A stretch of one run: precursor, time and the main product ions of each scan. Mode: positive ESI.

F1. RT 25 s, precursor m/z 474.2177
| Ion m/z | int |
| --- | --- |
| 86.095 | 360 |
| 87.098 | 40 |
| 132.100 | 999 |
| 133.103 | 109 |
| 252.079 | 32 |

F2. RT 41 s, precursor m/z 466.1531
| Ion m/z | int |
| --- | --- |
| 110.071 | 30 |
| 138.063 | 80 |
| 163.060 | 42 |
| 181.032 | 26 |
| 181.070 | 999 |
| 182.072 | 65 |
| 219.016 | 34 |
| 225.034 | 50 |
| 237.032 | 91 |
| 255.038 | 125 |
| 273.049 | 154 |
| 289.122 | 30 |
| 292.090 | 32 |
| 297.052 | 34 |
| 385.097 | 30 |
| 399.082 | 70 |
| 403.104 | 234 |
| 404.105 | 51 |
| 417.095 | 232 |
| 421.118 | 101 |
| 422.122 | 30 |
| 466.153 | 372 |

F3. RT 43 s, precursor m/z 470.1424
| Ion m/z | int |
| --- | --- |
| 138.064 | 65 |
| 181.070 | 999 |
| 182.072 | 87 |
| 209.049 | 21 |
| 218.053 | 31 |
| 219.018 | 47 |
| 237.028 | 72 |
| 255.039 | 98 |
| 273.050 | 163 |
| 274.047 | 24 |
| 279.042 | 20 |
| 297.050 | 26 |
| 385.095 | 17 |
| 399.083 | 126 |
| 400.081 | 28 |
| 403.105 | 96 |
| 405.100 | 98 |
| 417.093 | 343 |
| 418.099 | 60 |
| 421.115 | 33 |
| 423.114 | 43 |
| 435.105 | 25 |

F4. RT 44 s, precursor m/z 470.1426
| Ion m/z | int |
| --- | --- |
| 138.065 | 65 |
| 181.070 | 999 |
| 182.074 | 112 |
| 219.019 | 57 |
| 237.029 | 65 |
| 255.038 | 127 |
| 256.042 | 18 |
| 273.050 | 192 |
| 279.039 | 21 |
| 297.049 | 39 |
| 315.064 | 18 |
| 374.091 | 17 |
| 399.083 | 122 |
| 400.084 | 22 |
| 403.104 | 116 |
| 404.108 | 17 |
| 405.099 | 91 |
| 417.094 | 301 |
| 418.095 | 85 |
| 421.098 | 17 |
| 423.112 | 56 |
| 435.107 | 30 |

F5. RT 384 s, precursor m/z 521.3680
| Ion m/z | int |
| --- | --- |
| 75.042 | 34 |
| 95.083 | 42 |
| 97.098 | 44 |
| 107.083 | 29 |
| 109.099 | 58 |
| 110.104 | 31 |
| 123.116 | 40 |
| 125.000 | 54 |
| 131.071 | 93 |
| 149.079 | 58 |
| 149.131 | 36 |
| 161.132 | 47 |
| 184.072 | 999 |
| 185.076 | 94 |
| 186.076 | 35 |
| 245.225 | 39 |
| 263.237 | 98 |
| 337.273 | 763 |
| 338.274 | 186 |
| 411.311 | 53 |
| 412.310 | 28 |
| 467.338 | 34 |

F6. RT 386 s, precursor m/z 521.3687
| Ion m/z | int |
| --- | --- |
| 75.044 | 39 |
| 83.084 | 48 |
| 95.084 | 99 |
| 109.099 | 83 |
| 129.054 | 45 |
| 131.069 | 206 |
| 133.099 | 51 |
| 149.079 | 224 |
| 163.147 | 41 |
| 175.146 | 40 |
| 184.071 | 594 |
| 185.074 | 49 |
| 223.117 | 72 |
| 245.224 | 117 |
| 263.236 | 179 |
| 337.274 | 999 |
| 338.277 | 232 |
| 339.283 | 51 |
| 411.309 | 67 |
| 467.337 | 122 |
| 468.344 | 77 |
| 485.348 | 97 |

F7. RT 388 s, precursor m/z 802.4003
| Ion m/z | int |
| --- | --- |
| 122.058 | 40 |
| 140.069 | 86 |
| 152.069 | 221 |
| 188.091 | 58 |
| 220.037 | 87 |
| 294.077 | 71 |
| 337.273 | 898 |
| 338.275 | 205 |
| 478.292 | 66 |
| 538.293 | 170 |
| 539.298 | 46 |
| 556.304 | 999 |
| 557.307 | 269 |
| 558.310 | 75 |
| 568.307 | 40 |
| 586.313 | 167 |
| 587.311 | 39 |
| 604.326 | 103 |
| 766.375 | 67 |
| 767.377 | 45 |
| 784.389 | 50 |
| 802.401 | 88 |

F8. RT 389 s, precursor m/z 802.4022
| Ion m/z | int |
| --- | --- |
| 122.058 | 49 |
| 140.071 | 90 |
| 152.069 | 142 |
| 170.081 | 48 |
| 188.088 | 65 |
| 220.035 | 111 |
| 294.075 | 103 |
| 295.075 | 35 |
| 337.273 | 906 |
| 338.276 | 142 |
| 350.142 | 41 |
| 478.307 | 54 |
| 538.295 | 193 |
| 539.300 | 48 |
| 556.240 | 39 |
| 556.305 | 999 |
| 557.306 | 306 |
| 558.308 | 38 |
| 586.316 | 168 |
| 587.313 | 42 |
| 604.323 | 56 |
| 766.385 | 35 |

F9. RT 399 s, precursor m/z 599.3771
| Ion m/z | int |
| --- | --- |
| 283.021 | 33 |
| 337.274 | 110 |
| 599.378 | 999 |

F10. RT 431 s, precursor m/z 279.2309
| Ion m/z | int |
| --- | --- |
| 86.096 | 158 |
| 95.083 | 202 |
| 104.103 | 501 |
| 112.990 | 519 |
| 118.919 | 233 |
| 124.997 | 257 |
| 130.999 | 368 |
| 136.929 | 392 |
| 154.940 | 261 |
| 162.946 | 388 |
| 163.017 | 263 |
| 172.951 | 275 |
| 180.958 | 328 |
| 184.073 | 999 |
| 192.958 | 269 |
| 198.966 | 230 |
| 216.974 | 243 |
| 228.979 | 156 |

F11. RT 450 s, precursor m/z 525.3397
| Ion m/z | int |
| --- | --- |
| 184.071 | 107 |
| 227.199 | 19 |
| 341.308 | 27 |
| 525.340 | 999 |

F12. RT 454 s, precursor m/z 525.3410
| Ion m/z | int |
| --- | --- |
| 184.072 | 219 |
| 185.076 | 20 |
| 525.340 | 999 |

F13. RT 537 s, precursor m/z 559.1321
| Ion m/z | int |
| --- | --- |
| 223.059 | 115 |
| 224.063 | 52 |
| 225.046 | 50 |
| 225.066 | 54 |
| 226.041 | 48 |
| 227.040 | 50 |
| 268.992 | 49 |
| 281.052 | 29 |
| 285.007 | 49 |
| 286.002 | 55 |
| 287.010 | 65 |
| 299.062 | 55 |
| 300.065 | 42 |
| 301.060 | 113 |
| 301.210 | 27 |
| 302.061 | 44 |
| 355.072 | 59 |
| 356.065 | 68 |
| 357.068 | 218 |
| 358.067 | 47 |
| 373.094 | 41 |
| 559.131 | 999 |

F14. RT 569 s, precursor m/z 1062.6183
| Ion m/z | int |
| --- | --- |
| 152.069 | 57 |
| 220.036 | 151 |
| 250.048 | 32 |
| 268.058 | 38 |
| 286.070 | 21 |
| 430.109 | 40 |
| 448.121 | 47 |
| 466.132 | 75 |
| 597.489 | 999 |
| 598.491 | 379 |
| 599.495 | 86 |
| 600.497 | 18 |
| 816.520 | 153 |
| 817.522 | 87 |
| 846.529 | 41 |
| 847.534 | 17 |
| 864.542 | 27 |
| 865.544 | 17 |
| 1026.587 | 35 |
| 1027.594 | 24 |
| 1044.611 | 18 |
| 1062.611 | 45 |

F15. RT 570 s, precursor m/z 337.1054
| Ion m/z | int |
| --- | --- |
| 98.058 | 999 |
| 140.105 | 286 |
| 154.122 | 310 |
| 196.172 | 223 |

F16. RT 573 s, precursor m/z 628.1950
| Ion m/z | int |
| --- | --- |
| 73.045 | 86 |
| 149.045 | 138 |
| 167.052 | 81 |
| 223.063 | 603 |
| 224.061 | 93 |
| 225.045 | 277 |
| 266.998 | 113 |
| 281.051 | 216 |
| 282.050 | 85 |
| 285.008 | 393 |
| 286.011 | 94 |
| 297.081 | 144 |
| 299.060 | 515 |
| 300.061 | 154 |
| 355.069 | 999 |
| 356.070 | 439 |
| 357.065 | 323 |
| 359.027 | 256 |
| 360.029 | 93 |
| 371.099 | 261 |
| 372.101 | 116 |
| 429.092 | 118 |

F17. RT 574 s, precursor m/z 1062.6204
| Ion m/z | int |
| --- | --- |
| 220.035 | 163 |
| 466.133 | 140 |
| 597.392 | 35 |
| 597.488 | 999 |
| 598.413 | 40 |
| 598.489 | 390 |
| 599.501 | 87 |
| 780.552 | 37 |
| 816.524 | 130 |
| 817.537 | 97 |
| 818.545 | 38 |
| 846.536 | 47 |
| 1044.596 | 53 |
| 1062.612 | 89 |

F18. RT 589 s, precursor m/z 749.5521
| Ion m/z | int |
| --- | --- |
| 184.071 | 66 |
| 321.254 | 23 |
| 451.304 | 315 |
| 452.308 | 52 |
| 575.507 | 33 |
| 576.511 | 24 |
| 605.539 | 80 |
| 606.551 | 28 |
| 749.555 | 999 |

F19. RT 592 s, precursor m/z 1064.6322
| Ion m/z | int |
| --- | --- |
| 152.068 | 48 |
| 220.036 | 148 |
| 250.047 | 34 |
| 263.237 | 24 |
| 268.057 | 21 |
| 350.144 | 16 |
| 430.110 | 33 |
| 448.121 | 31 |
| 466.133 | 66 |
| 599.504 | 999 |
| 600.507 | 409 |
| 601.510 | 79 |
| 818.534 | 169 |
| 819.537 | 85 |
| 820.543 | 26 |
| 848.545 | 31 |
| 849.545 | 16 |
| 866.555 | 22 |
| 867.563 | 16 |
| 1028.611 | 21 |
| 1046.615 | 25 |
| 1064.632 | 73 |

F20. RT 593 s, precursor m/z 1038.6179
| Ion m/z | int |
| --- | --- |
| 152.070 | 46 |
| 220.035 | 135 |
| 239.233 | 21 |
| 250.046 | 44 |
| 268.057 | 41 |
| 430.112 | 27 |
| 448.124 | 23 |
| 466.134 | 82 |
| 467.131 | 25 |
| 573.488 | 999 |
| 574.493 | 372 |
| 575.494 | 76 |
| 714.507 | 13 |
| 792.520 | 161 |
| 793.521 | 84 |
| 794.526 | 17 |
| 822.531 | 38 |
| 823.532 | 17 |
| 840.538 | 17 |
| 1002.596 | 27 |
| 1020.607 | 22 |
| 1038.617 | 57 |

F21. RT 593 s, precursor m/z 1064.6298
| Ion m/z | int |
| --- | --- |
| 152.070 | 48 |
| 188.090 | 16 |
| 220.036 | 144 |
| 250.046 | 37 |
| 263.235 | 29 |
| 268.057 | 23 |
| 350.145 | 17 |
| 430.111 | 29 |
| 448.122 | 33 |
| 466.132 | 69 |
| 599.504 | 999 |
| 600.508 | 419 |
| 601.511 | 79 |
| 818.535 | 164 |
| 819.538 | 82 |
| 820.541 | 21 |
| 848.546 | 28 |
| 866.556 | 22 |
| 1028.604 | 21 |
| 1029.611 | 17 |
| 1046.621 | 19 |
| 1064.629 | 58 |

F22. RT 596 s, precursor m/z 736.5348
| Ion m/z | int |
| --- | --- |
| 306.277 | 6 |
| 339.289 | 8 |
| 482.309 | 7 |
| 595.469 | 8 |
| 597.494 | 8 |
| 733.550 | 7 |
| 736.535 | 999 |

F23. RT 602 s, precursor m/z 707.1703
| Ion m/z | int |
| --- | --- |
| 73.047 | 30 |
| 149.043 | 49 |
| 184.071 | 52 |
| 223.062 | 90 |
| 224.065 | 55 |
| 225.050 | 43 |
| 281.052 | 32 |
| 282.051 | 31 |
| 285.009 | 42 |
| 287.004 | 32 |
| 299.062 | 95 |
| 301.059 | 81 |
| 355.072 | 111 |
| 356.069 | 89 |
| 357.067 | 139 |
| 358.066 | 50 |
| 359.024 | 42 |
| 360.029 | 44 |
| 361.028 | 74 |
| 371.100 | 35 |
| 373.101 | 52 |
| 707.170 | 999 |

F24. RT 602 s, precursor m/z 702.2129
| Ion m/z | int |
| --- | --- |
| 149.042 | 110 |
| 184.072 | 348 |
| 223.062 | 474 |
| 225.044 | 195 |
| 266.998 | 101 |
| 281.051 | 109 |
| 285.008 | 289 |
| 297.080 | 136 |
| 299.060 | 525 |
| 300.059 | 137 |
| 301.057 | 75 |
| 341.019 | 158 |
| 355.069 | 999 |
| 356.071 | 341 |
| 357.069 | 176 |
| 359.028 | 436 |
| 360.030 | 97 |
| 371.101 | 353 |
| 372.102 | 128 |
| 429.085 | 226 |
| 430.092 | 117 |
| 601.517 | 111 |

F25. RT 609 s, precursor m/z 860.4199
| Ion m/z | int |
| --- | --- |
| 227.911 | 94 |
| 283.018 | 999 |
| 490.141 | 186 |
| 504.126 | 83 |
| 506.141 | 113 |
| 508.147 | 92 |
| 509.155 | 73 |
| 522.132 | 73 |
| 577.521 | 174 |
| 578.515 | 80 |
| 597.483 | 155 |
| 598.490 | 194 |
| 599.497 | 92 |
| 635.463 | 74 |
| 799.363 | 197 |
| 800.373 | 84 |
| 824.396 | 186 |
| 825.397 | 150 |
| 842.407 | 174 |
| 843.398 | 93 |
| 856.381 | 90 |
| 857.389 | 95 |

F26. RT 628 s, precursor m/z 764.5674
| Ion m/z | int |
| --- | --- |
| 195.000 | 23 |
| 482.308 | 12 |
| 575.504 | 22 |
| 764.567 | 999 |

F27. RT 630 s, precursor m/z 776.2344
| Ion m/z | int |
| --- | --- |
| 149.043 | 98 |
| 184.073 | 169 |
| 223.061 | 287 |
| 225.044 | 94 |
| 267.001 | 86 |
| 281.050 | 141 |
| 285.008 | 130 |
| 299.061 | 502 |
| 300.062 | 134 |
| 341.017 | 81 |
| 355.070 | 999 |
| 356.071 | 363 |
| 357.067 | 175 |
| 359.029 | 437 |
| 360.026 | 101 |
| 361.027 | 72 |
| 371.103 | 384 |
| 372.102 | 93 |
| 373.093 | 87 |
| 415.029 | 72 |
| 429.090 | 183 |
| 430.091 | 128 |

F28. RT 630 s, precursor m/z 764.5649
| Ion m/z | int |
| --- | --- |
| 184.071 | 34 |
| 195.002 | 58 |
| 337.270 | 25 |
| 467.330 | 23 |
| 575.504 | 45 |
| 576.499 | 19 |
| 594.512 | 27 |
| 764.566 | 999 |

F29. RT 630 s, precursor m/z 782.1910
| Ion m/z | int |
| --- | --- |
| 146.982 | 33 |
| 184.073 | 999 |
| 185.075 | 73 |
| 223.060 | 35 |
| 284.817 | 26 |
| 285.005 | 51 |
| 286.021 | 27 |
| 299.064 | 34 |
| 300.066 | 39 |
| 301.054 | 41 |
| 337.275 | 65 |
| 355.072 | 51 |
| 356.076 | 51 |
| 357.068 | 87 |
| 358.067 | 56 |
| 359.061 | 29 |
| 371.106 | 33 |
| 432.079 | 27 |
| 597.487 | 36 |
| 617.493 | 26 |
| 780.556 | 43 |
| 782.190 | 561 |

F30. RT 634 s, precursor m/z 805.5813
| Ion m/z | int |
| --- | --- |
| 184.072 | 83 |
| 525.341 | 182 |
| 526.341 | 41 |
| 527.342 | 12 |
| 805.582 | 999 |

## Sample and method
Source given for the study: food metagenome
Instrument: maXis
Preparation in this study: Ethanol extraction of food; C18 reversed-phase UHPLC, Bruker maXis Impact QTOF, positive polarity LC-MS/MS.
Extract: ethanol
Method: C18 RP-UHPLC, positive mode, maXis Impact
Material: Coconut_candy_chocolate_covered
Dataset: GFOP - Food - Plate23 candy complex
Tags: Global FoodOmics, GFOP, food, candy, complex foods, metabolome
